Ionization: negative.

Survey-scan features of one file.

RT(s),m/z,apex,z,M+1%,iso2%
9,250.933,4.2e1,-,-,-
13,160.888,1.1e2,-,-,-
16,303.773,4.8e1,-,-,-
21,366.712,3.9e1,-,-,-
22,363.712,4.0e1,-,-,-
24,310.777,4.3e1,-,-,-
27,301.779,4.2e1,-,-,-
28,310.773,4.7e1,-,-,-
29,305.773,6.8e1,-,-,-
31,360.710,4.1e1,-,-,-
34,300.778,5.0e1,-,-,-
35,250.934,4.2e1,-,-,-
42,342.841,4.4e1,-,-,-
43,272.948,9.3e2,-,-,-
43,288.926,7.4e2,-,-,-
43,402.904,4.9e2,-,-,-
43,274.948,4.1e2,-,-,-
43,418.879,2.8e2,-,-,-
43,304.906,2.8e2,-,-,-
43,174.949,2.7e2,-,-,-
43,290.928,1.6e2,-,-,-
43,130.978,1.3e2,-,-,-
43,214.940,1.2e2,-,-,-
43,159.975,1.0e2,-,-,-
43,114.985,1.0e2,-,-,-
43,146.956,9.2e1,-,-,-
43,160.972,8.2e1,-,-,-
47,448.817,2.9e2,-,-,-
50,259.014,4.3e2,-,-,-
50,517.126,1.8e2,-,-,-
50,128.030,8.4e1,-,-,-
51,245.033,5.9e2,-,-,-
51,439.067,1.1e2,-,-,-
52,165.035,4.4e1,-,-,-
53,565.029,1.3e3,1,22,-
53,535.022,1.3e2,-,-,-
53,689.911,5.2e1,-,-,-
54,243.890,2.4e2,-,-,-
54,199.895,9.3e1,-,-,-
54,549.034,8.9e1,-,-,-
